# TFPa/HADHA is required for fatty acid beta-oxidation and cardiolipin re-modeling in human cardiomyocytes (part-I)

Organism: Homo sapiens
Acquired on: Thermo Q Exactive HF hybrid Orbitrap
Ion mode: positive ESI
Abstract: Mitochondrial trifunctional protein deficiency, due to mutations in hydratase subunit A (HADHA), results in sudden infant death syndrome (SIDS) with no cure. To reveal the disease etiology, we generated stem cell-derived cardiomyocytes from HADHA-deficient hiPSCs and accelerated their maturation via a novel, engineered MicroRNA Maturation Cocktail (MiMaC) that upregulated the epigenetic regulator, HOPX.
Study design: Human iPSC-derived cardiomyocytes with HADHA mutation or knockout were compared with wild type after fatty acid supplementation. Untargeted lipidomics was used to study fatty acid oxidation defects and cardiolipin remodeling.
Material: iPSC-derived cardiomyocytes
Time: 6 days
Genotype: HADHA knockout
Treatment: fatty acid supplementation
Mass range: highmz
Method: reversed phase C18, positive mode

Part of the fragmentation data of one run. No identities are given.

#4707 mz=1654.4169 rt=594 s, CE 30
88.1139 ... 23
88.4951 ... 23
187.5303 ... 26
304.2209 ... 100
628.3718 ... 24
742.9929 ... 30
825.6955 ... 37
826.6904 ... 47
833.9963 ... 26
851.7018 ... 97
852.7113 ... 52

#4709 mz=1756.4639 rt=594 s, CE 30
81.0697 ... 13
95.0849 ... 9
125.3877 ... 8
227.8838 ... 8
230.4767 ... 8
304.1906 ... 15
623.4897 ... 9
710.9138 ... 9
851.7037 ... 42
852.7059 ... 32
927.3589 ... 8
927.7458 ... 95
928.7438 ... 100
953.7493 ... 41
954.7556 ... 38

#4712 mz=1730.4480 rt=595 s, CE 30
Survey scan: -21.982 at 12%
273.9675 ... 5
304.1909 ... 11
304.2272 ... 18
710.9036 ... 6
825.6885 ... 20
826.6987 ... 22
851.7025 ... 12
852.7086 ... 11
901.7372 ... 47
902.7314 ... 51
927.7433 ... 79
928.7427 ... 100
1078.6694 ... 6
1197.6118 ... 6

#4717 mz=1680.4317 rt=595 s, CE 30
111.6064 ... 6
128.1019 ... 7
198.6890 ... 7
220.6750 ... 6
237.7924 ... 7
304.2004 ... 27
825.6910 ... 11
851.7103 ... 98
852.7125 ... 100
877.7212 ... 13
878.7170 ... 28

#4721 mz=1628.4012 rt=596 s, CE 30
77.6130 ... 17
86.0004 ... 17
189.2558 ... 19
304.1986 ... 91
456.6573 ... 18
535.3572 ... 19
552.7419 ... 18
712.1608 ... 19
712.3412 ... 33
743.7032 ... 19
825.6921 ... 88
826.6873 ... 100

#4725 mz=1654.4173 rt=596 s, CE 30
89.7011 ... 12
116.1618 ... 13
203.0201 ... 13
223.4451 ... 15
304.2231 ... 79
713.8718 ... 21
744.3575 ... 14
825.6873 ... 57
826.6962 ... 94
850.8016 ... 13
851.7151 ... 100
852.7190 ... 92
1515.1121 ... 14

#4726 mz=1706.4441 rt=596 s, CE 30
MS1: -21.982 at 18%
74.0595 ... 5
81.0698 ... 6
109.1008 ... 4
274.7086 ... 5
304.2045 ... 21
310.7948 ... 5
379.5506 ... 4
595.4682 ... 6
851.7100 ... 76
877.7276 ... 100
901.7173 ... 8
902.7077 ... 5
1267.2546 ... 6
1570.7484 ... 6

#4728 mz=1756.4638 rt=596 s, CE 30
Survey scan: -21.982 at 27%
85.6709 ... 8
95.0854 ... 8
96.0255 ... 8
110.5690 ... 8
147.5834 ... 9
165.6229 ... 8
304.1874 ... 22
304.2287 ... 25
455.4887 ... 9
542.5318 ... 8
851.7056 ... 14
852.7036 ... 34
901.7247 ... 18
927.7418 ... 66
928.7397 ... 100
953.7540 ... 13
954.7501 ... 14

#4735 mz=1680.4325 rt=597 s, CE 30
81.0699 ... 5
82.3742 ... 3
94.6307 ... 4
95.0861 ... 4
304.2253 ... 16
549.4871 ... 4
587.8390 ... 4
595.9673 ... 4
597.4880 ... 5
713.9020 ... 4
825.6898 ... 17
826.6911 ... 15
851.7072 ... 85
852.5433 ... 5
852.7121 ... 100
877.7211 ... 41
878.7189 ... 35
1152.1650 ... 5

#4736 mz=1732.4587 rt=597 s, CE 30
304.2072 ... 8
597.4844 ... 4
851.6987 ... 8
877.7247 ... 100
902.7260 ... 6
903.7394 ... 14

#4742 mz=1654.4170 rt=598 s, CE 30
84.4921 ... 21
304.1976 ... 98
710.9805 ... 26
826.6931 ... 39
851.7074 ... 49
852.7023 ... 100
877.7163 ... 46
878.7207 ... 45
1011.2297 ... 31
1544.9917 ... 24
1573.0875 ... 26

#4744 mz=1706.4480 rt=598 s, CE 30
81.0699 ... 11
95.0858 ... 10
97.5215 ... 3
109.1013 ... 3
304.1939 ... 7
575.5024 ... 8
597.4869 ... 10
598.4879 ... 4
621.4844 ... 4
851.7097 ... 68
852.7137 ... 64
877.7231 ... 100
878.7274 ... 90
903.7394 ... 8
904.7354 ... 8

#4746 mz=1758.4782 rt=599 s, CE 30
81.0699 ... 5
95.0854 ... 5
304.2088 ... 17
461.3598 ... 3
576.5056 ... 4
598.3984 ... 3
621.4890 ... 4
623.4992 ... 12
624.4983 ... 4
877.7254 ... 74
878.7286 ... 81
903.7397 ... 97
904.7419 ... 100
1033.6398 ... 3

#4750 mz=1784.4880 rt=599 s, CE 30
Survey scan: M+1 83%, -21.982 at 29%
70.1806 ... 3
100.4118 ... 3
109.9871 ... 3
139.4160 ... 4
167.3024 ... 4
184.8201 ... 4
304.2018 ... 21
304.2384 ... 4
370.1794 ... 4
458.0945 ... 3
623.5029 ... 5
710.9108 ... 5
766.4504 ... 4
903.5606 ... 5
903.7429 ... 100
927.7407 ... 4
928.7468 ... 6
929.7404 ... 6
935.6937 ... 4
1139.1481 ... 4

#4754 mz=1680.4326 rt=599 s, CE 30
73.3023 ... 8
95.0860 ... 11
103.0255 ... 8
110.0083 ... 9
110.3077 ... 10
277.5005 ... 9
304.2183 ... 52
597.4803 ... 11
710.9796 ... 10
825.6919 ... 19
826.6898 ... 19
851.7051 ... 83
852.7144 ... 100
869.4575 ... 11
877.7258 ... 75
878.7271 ... 77
904.7442 ... 18

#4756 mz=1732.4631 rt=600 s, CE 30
81.0699 ... 9
95.0854 ... 8
97.5213 ... 3
304.2079 ... 10
575.5004 ... 7
597.4868 ... 12
598.4905 ... 6
623.4987 ... 3
851.7120 ... 14
852.7139 ... 14
877.7237 ... 100
878.7278 ... 97
903.7417 ... 29
904.7452 ... 24

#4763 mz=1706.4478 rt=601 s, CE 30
95.0857 ... 5
121.1005 ... 3
147.5044 ... 4
304.2251 ... 16
332.9407 ... 3
575.5009 ... 4
597.4822 ... 13
826.6877 ... 6
851.7108 ... 69
852.7155 ... 61
877.7253 ... 83
878.7292 ... 100
903.7364 ... 19
904.7337 ... 18

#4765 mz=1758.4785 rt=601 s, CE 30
81.0700 ... 9
95.0856 ... 7
100.4118 ... 3
304.2317 ... 4
597.4857 ... 5
599.5007 ... 5
601.5168 ... 5
602.5244 ... 4
621.4847 ... 9
622.4858 ... 5
623.5013 ... 10
624.4997 ... 6
877.7241 ... 79
878.7283 ... 72
903.7405 ... 85
904.7433 ... 100

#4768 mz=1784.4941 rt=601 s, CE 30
81.0700 ... 9
95.0854 ... 7
304.1915 ... 5
304.2307 ... 4
621.4785 ... 4
623.4980 ... 8
624.5044 ... 3
903.7406 ... 100
904.7441 ... 97

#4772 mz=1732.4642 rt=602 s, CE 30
81.0697 ... 4
95.0855 ... 3
304.2016 ... 9
575.5007 ... 3
597.4841 ... 7
621.4816 ... 3
851.7054 ... 19
852.7108 ... 18
877.5381 ... 3
877.7250 ... 100
878.7271 ... 93
903.7448 ... 32
904.7457 ... 29

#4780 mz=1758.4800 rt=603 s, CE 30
73.7268 ... 3
81.0696 ... 8
82.4298 ... 3
90.8700 ... 3
95.0856 ... 5
96.4150 ... 4
126.3709 ... 4
209.0753 ... 4
304.1969 ... 10
601.5212 ... 4
621.4852 ... 7
877.7229 ... 65
878.7260 ... 66
903.7397 ... 100
904.7451 ... 91
935.3082 ... 4
1160.3632 ... 4
1330.0281 ... 4
1571.2107 ... 4

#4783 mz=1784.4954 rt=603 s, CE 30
79.9799 ... 4
81.0699 ... 6
95.0851 ... 5
100.5235 ... 4
109.1007 ... 4
119.0093 ... 4
132.2644 ... 3
157.7017 ... 4
304.2083 ... 20
315.6669 ... 4
413.6998 ... 4
506.3485 ... 4
601.5082 ... 4
623.4985 ... 7
624.5035 ... 5
667.2083 ... 4
877.7098 ... 4
903.7393 ... 100
904.7458 ... 96
930.7646 ... 7
1017.3148 ... 5
1490.3877 ... 4

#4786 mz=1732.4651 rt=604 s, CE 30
85.4909 ... 7
120.5503 ... 6
178.4260 ... 6
185.2841 ... 6
282.9428 ... 7
304.2122 ... 34
701.9884 ... 7
710.8875 ... 9
851.7148 ... 45
852.7140 ... 44
877.7245 ... 85
878.7263 ... 100
903.7416 ... 75
904.7425 ... 100

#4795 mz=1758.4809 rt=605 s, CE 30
81.0703 ... 8
110.2609 ... 6
113.5942 ... 5
127.2490 ... 5
156.9241 ... 6
262.8250 ... 6
304.2132 ... 31
851.7161 ... 7
852.7084 ... 8
877.7277 ... 57
878.5699 ... 7
878.7293 ... 75
903.7430 ... 92
904.7405 ... 100
929.7566 ... 22
930.7612 ... 28
1571.2670 ... 7

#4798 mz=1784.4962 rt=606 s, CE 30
81.0700 ... 5
81.3257 ... 4
156.9581 ... 4
169.2245 ... 4
214.5776 ... 4
304.2260 ... 16
623.5024 ... 5
710.8644 ... 5
877.7246 ... 33
878.7317 ... 35
903.7383 ... 76
904.7438 ... 100
929.7574 ... 54
930.7621 ... 47

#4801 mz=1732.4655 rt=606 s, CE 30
76.5389 ... 8
88.3667 ... 6
108.6237 ... 7
144.6928 ... 7
170.5911 ... 6
269.7365 ... 7
304.2038 ... 53
425.1403 ... 8
531.2627 ... 8
851.7042 ... 33
852.7115 ... 38
877.7256 ... 100
878.7290 ... 84
903.7426 ... 71
904.7434 ... 65
1193.7101 ... 7

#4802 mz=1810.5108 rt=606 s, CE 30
95.0857 ... 9
113.7918 ... 6
224.3082 ... 7
304.2105 ... 32
304.3150 ... 9
345.0655 ... 7
623.4944 ... 9
903.7339 ... 78
904.7540 ... 70
929.7543 ... 83
930.7648 ... 100

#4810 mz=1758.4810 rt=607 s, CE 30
82.5884 ... 6
229.1362 ... 7
232.7689 ... 7
238.1936 ... 7
304.1866 ... 14
304.2300 ... 28
595.9375 ... 7
713.9040 ... 8
785.2678 ... 8
851.7032 ... 12
852.7145 ... 12
877.7281 ... 81
878.7303 ... 64
903.7455 ... 97
904.7419 ... 100
929.7542 ... 48
930.7642 ... 15

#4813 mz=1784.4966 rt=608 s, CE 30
73.4980 ... 7
117.0230 ... 6
123.4694 ... 6
134.1679 ... 7
160.0782 ... 6
304.1873 ... 18
304.2290 ... 18
558.3555 ... 7
670.2899 ... 6
714.0069 ... 7
877.7200 ... 34
878.7270 ... 40
903.7405 ... 81
904.7428 ... 100
929.7561 ... 67
930.7591 ... 63
960.3330 ... 8

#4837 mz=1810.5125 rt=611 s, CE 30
112.4420 ... 11
137.8296 ... 12
304.1950 ... 24
426.3648 ... 12
450.0419 ... 11
626.7986 ... 10
779.5657 ... 11
874.2734 ... 15
877.7291 ... 16
903.7326 ... 64
904.7369 ... 65
919.3023 ... 11
929.7518 ... 91
930.7585 ... 100
955.7734 ... 19
956.7661 ... 23
1390.6713 ... 12
1685.6318 ... 12

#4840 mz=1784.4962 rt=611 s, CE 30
71.4675 ... 6
81.0700 ... 6
85.4176 ... 5
87.7235 ... 5
95.0859 ... 8
107.0855 ... 6
131.4585 ... 6
134.0760 ... 6
154.3327 ... 5
304.1899 ... 20
304.2319 ... 20
327.2333 ... 6
451.9488 ... 6
877.7198 ... 48
878.7327 ... 49
903.7424 ... 86
904.7437 ... 88
929.7596 ... 70
930.7589 ... 100

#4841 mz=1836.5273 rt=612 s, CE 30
81.0701 ... 8
83.4867 ... 6
88.3614 ... 5
96.8759 ... 6
111.2020 ... 6
119.6377 ... 5
158.6179 ... 6
229.5866 ... 6
254.3276 ... 6
272.4587 ... 5
281.9916 ... 6
304.1893 ... 12
304.2285 ... 12
710.8740 ... 7
751.0803 ... 8
903.7330 ... 34
904.7402 ... 32
929.7612 ... 100
930.7616 ... 77
955.7699 ... 50
956.7712 ... 43
1184.5511 ... 6

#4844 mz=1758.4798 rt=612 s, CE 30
83.0849 ... 4
112.1911 ... 4
304.2059 ... 20
567.8666 ... 4
574.4947 ... 5
621.4804 ... 6
622.4857 ... 7
638.5514 ... 5
710.9028 ... 7
818.1140 ... 4
877.7277 ... 83
878.7281 ... 100
903.7419 ... 99
904.7436 ... 98
1084.0035 ... 4

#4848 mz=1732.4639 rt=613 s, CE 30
80.6814 ... 6
304.2100 ... 34
316.5984 ... 5
498.8593 ... 6
499.0010 ... 6
533.7004 ... 6
877.7261 ... 100
878.7319 ... 79
908.1040 ... 8

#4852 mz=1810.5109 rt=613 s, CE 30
123.1167 ... 3
304.2000 ... 14
599.5019 ... 4
647.5044 ... 10
673.5112 ... 5
877.7251 ... 5
878.7265 ... 11
903.7410 ... 80
904.7440 ... 75
929.7563 ... 100
930.7601 ... 94
955.7738 ... 27
956.7805 ... 24

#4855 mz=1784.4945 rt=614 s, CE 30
81.0700 ... 6
95.0856 ... 5
100.4120 ... 3
304.2273 ... 9
313.2722 ... 3
599.4968 ... 4
621.4817 ... 4
647.4969 ... 6
877.7261 ... 27
878.7244 ... 28
903.7407 ... 99
904.7432 ... 100
929.7539 ... 43
930.7587 ... 45

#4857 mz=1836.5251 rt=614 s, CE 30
81.0698 ... 6
95.0860 ... 6
97.8033 ... 3
304.2043 ... 24
304.2422 ... 4
647.5007 ... 4
673.5117 ... 5
714.0977 ... 5
903.7382 ... 38
904.7446 ... 42
929.7563 ... 90
930.7606 ... 100
955.7716 ... 52
956.7747 ... 60

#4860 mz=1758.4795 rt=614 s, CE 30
95.0858 ... 6
304.2032 ... 15
573.4843 ... 3
621.4846 ... 11
710.9173 ... 4
793.9881 ... 4
877.7238 ... 83
878.7257 ... 84
903.7404 ... 85
904.5495 ... 6
904.7430 ... 100

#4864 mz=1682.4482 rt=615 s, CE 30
76.2907 ... 5
82.0787 ... 4
102.0447 ... 4
112.3320 ... 4
204.0677 ... 5
304.1911 ... 21
304.2322 ... 11
395.9175 ... 5
437.0235 ... 5
457.9076 ... 5
713.8851 ... 8
801.6820 ... 8
877.7251 ... 27
878.7271 ... 23
903.7448 ... 78
904.5528 ... 8
904.7426 ... 100
909.2341 ... 4
1187.7502 ... 5

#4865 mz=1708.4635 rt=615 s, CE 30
95.0857 ... 9
208.9814 ... 6
304.1946 ... 27
647.4979 ... 11
713.9395 ... 9
827.7024 ... 19
903.7380 ... 91
904.7458 ... 91
929.7565 ... 85
930.7567 ... 100
946.3776 ... 6
1498.9442 ... 7

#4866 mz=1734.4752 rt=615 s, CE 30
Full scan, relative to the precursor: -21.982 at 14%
73.8358 ... 4
75.4865 ... 5
209.2513 ... 5
211.2599 ... 5
227.2415 ... 5
275.1446 ... 4
282.2029 ... 5
304.1921 ... 14
330.2683 ... 4
767.9839 ... 5
827.7020 ... 7
877.7225 ... 7
878.7220 ... 24
879.7324 ... 10
903.7410 ... 11
929.7583 ... 100
955.7670 ... 33
1165.2620 ... 5

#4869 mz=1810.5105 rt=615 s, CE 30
81.0699 ... 5
97.1012 ... 4
121.1011 ... 3
304.2266 ... 12
599.4981 ... 6
606.0607 ... 4
625.5167 ... 4
647.5023 ... 21
648.5153 ... 5
659.6736 ... 4
864.1801 ... 3
877.7306 ... 5
878.7350 ... 4
903.7441 ... 80
904.7441 ... 74
929.7578 ... 100
930.7617 ... 91
955.7672 ... 7
956.7705 ... 12
990.6697 ... 3
1174.5315 ... 3
1506.2061 ... 3

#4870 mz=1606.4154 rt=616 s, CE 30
71.3242 ... 14
78.4128 ... 14
90.1322 ... 15
99.7825 ... 14
134.9164 ... 17
144.6870 ... 15
154.8381 ... 15
258.1056 ... 16
304.2076 ... 70
325.1916 ... 17
782.8056 ... 17
801.6957 ... 33
802.6958 ... 34
827.7043 ... 100
828.7095 ... 97
1571.6997 ... 19

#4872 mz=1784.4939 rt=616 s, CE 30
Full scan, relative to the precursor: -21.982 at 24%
304.1898 ... 8
304.2302 ... 6
577.5213 ... 3
621.4820 ... 4
647.4946 ... 5
713.6044 ... 4
877.7311 ... 26
878.7303 ... 19
903.7422 ... 92
904.5558 ... 4
904.7441 ... 100
929.7504 ... 32
930.7609 ... 31

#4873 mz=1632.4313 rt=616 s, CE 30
74.6912 ... 10
79.6574 ... 11
84.9459 ... 11
160.4573 ... 11
304.1958 ... 20
304.2274 ... 17
710.9440 ... 18
827.7100 ... 57
828.7162 ... 100

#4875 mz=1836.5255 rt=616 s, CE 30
81.0697 ... 8
82.4195 ... 6
95.7349 ... 6
135.5420 ... 7
166.4362 ... 6
213.6118 ... 6
304.2130 ... 42
349.2147 ... 5
625.5090 ... 8
647.4959 ... 9
903.7327 ... 25
904.7324 ... 27
929.7592 ... 100
930.7624 ... 98
955.7739 ... 42
956.7784 ... 51

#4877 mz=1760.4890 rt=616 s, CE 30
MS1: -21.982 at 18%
95.0850 ... 5
304.1947 ... 18
608.5366 ... 5
710.8254 ... 6
720.8006 ... 5
781.5941 ... 5
853.7097 ... 9
877.7138 ... 10
878.7219 ... 23
879.7329 ... 9
903.7267 ... 21
904.7395 ... 27
905.7361 ... 8
929.7593 ... 91
955.7708 ... 100
981.7912 ... 6
1001.5371 ... 5
1100.8788 ... 5
1746.4480 ... 6

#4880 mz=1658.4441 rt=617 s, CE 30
70.1217 ... 6
80.2111 ... 6
81.0585 ... 6
113.0318 ... 5
121.5640 ... 6
174.1125 ... 8
304.2257 ... 28
615.9655 ... 7
810.3579 ... 6
827.7115 ... 67
853.7235 ... 100
878.7315 ... 8

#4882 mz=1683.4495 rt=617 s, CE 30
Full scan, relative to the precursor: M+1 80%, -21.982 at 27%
78.9327 ... 4
304.2016 ... 23
621.4831 ... 6
702.1551 ... 6
802.6878 ... 8
827.7123 ... 7
828.7115 ... 7
841.8455 ... 5
877.7242 ... 45
878.7317 ... 43
903.7413 ... 80
904.7452 ... 100

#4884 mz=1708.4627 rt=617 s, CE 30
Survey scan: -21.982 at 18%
95.0854 ... 4
304.2066 ... 18
599.5026 ... 4
621.4820 ... 4
647.4962 ... 6
713.9418 ... 6
751.2569 ... 3
801.6879 ... 4
827.7033 ... 16
828.7028 ... 13
903.7405 ... 81
904.7436 ... 100
929.7575 ... 37
930.7562 ... 48
1300.0946 ... 3

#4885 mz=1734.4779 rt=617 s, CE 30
71.0855 ... 3
81.0700 ... 5
83.0857 ... 4
95.0857 ... 4
304.2032 ... 13
577.5183 ... 4
625.5149 ... 4
647.4987 ... 11
648.5038 ... 5
827.7045 ... 17
828.7157 ... 17
853.7239 ... 10
854.7219 ... 9
903.7405 ... 38
904.7454 ... 41
929.7587 ... 87
930.5500 ... 3
930.7596 ... 100
955.7621 ... 11
956.7669 ... 9

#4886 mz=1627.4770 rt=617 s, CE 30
80.7350 ... 22
85.6827 ... 20
96.0876 ... 21
134.2444 ... 25
193.1073 ... 21
207.1437 ... 24
304.2200 ... 100

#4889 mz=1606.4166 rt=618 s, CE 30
76.3356 ... 7
78.7312 ... 7
82.0826 ... 7
85.1015 ... 8
92.4708 ... 7
120.9751 ... 7
130.2383 ... 8
136.7820 ... 8
176.2196 ... 7
304.2075 ... 53
372.5517 ... 9
409.1261 ... 8
437.8100 ... 8
735.4343 ... 8
801.6984 ... 61
802.6992 ... 56
827.7090 ... 100
828.7136 ... 94
915.1855 ... 9
983.0807 ... 8

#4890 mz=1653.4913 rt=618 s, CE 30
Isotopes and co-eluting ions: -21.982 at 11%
84.8149 ... 30
88.2161 ... 31
105.3427 ... 32
106.4010 ... 42
118.2307 ... 33
128.6425 ... 32
138.3904 ... 31
236.9494 ... 34
241.8525 ... 35
304.1931 ... 100
517.2023 ... 35
713.2854 ... 53
1211.7601 ... 42

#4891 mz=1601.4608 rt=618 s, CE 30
71.1603 ... 41
128.7094 ... 55
304.2287 ... 100
314.5764 ... 42
461.1100 ... 53
522.0444 ... 50
608.8891 ... 51
710.8521 ... 61
729.8561 ... 51
902.3791 ... 60

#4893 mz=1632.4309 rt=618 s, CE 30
304.1852 ... 4
304.2233 ... 11
571.4749 ... 5
801.6827 ... 3
802.6944 ... 4
827.7092 ... 100
828.7137 ... 100
853.7159 ... 21
854.7293 ... 24

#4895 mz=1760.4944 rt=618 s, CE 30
95.0855 ... 4
100.4964 ... 3
243.1875 ... 3
304.2186 ... 17
588.5836 ... 3
853.7321 ... 21
854.7291 ... 23
879.7410 ... 3
903.7363 ... 4
904.7364 ... 7
929.7573 ... 89
930.7605 ... 100
955.7657 ... 29
956.7715 ... 33

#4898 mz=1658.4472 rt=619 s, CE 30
81.0698 ... 6
95.0855 ... 9
304.2205 ... 8
549.4880 ... 6
571.4687 ... 8
575.5022 ... 3
597.4878 ... 5
598.4859 ... 3
599.4983 ... 3
827.7079 ... 56
828.7135 ... 48
853.7256 ... 100
854.7283 ... 96
880.7409 ... 3

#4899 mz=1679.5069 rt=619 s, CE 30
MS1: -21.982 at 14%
75.3621 ... 15
81.0698 ... 24
83.0857 ... 17
95.0856 ... 21
109.1009 ... 15
114.5449 ... 12
122.7827 ... 14
290.4588 ... 15
304.1954 ... 65
304.2379 ... 23
494.6732 ... 15
549.4850 ... 76
550.4911 ... 17
551.4998 ... 21
575.5075 ... 100
576.5051 ... 54
577.5179 ... 56
578.5196 ... 21
595.6686 ... 18
833.8901 ... 18
1300.8209 ... 15
1415.1345 ... 19

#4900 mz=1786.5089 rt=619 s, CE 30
90.3475 ... 6
158.2048 ... 10
173.7564 ... 8
203.8678 ... 9
304.2010 ... 31
853.7219 ... 13
854.7188 ... 14
872.0292 ... 9
879.7366 ... 17
880.7300 ... 13
929.7559 ... 72
930.7623 ... 61
955.7761 ... 80
956.7772 ... 100
981.7744 ... 13
982.7778 ... 14
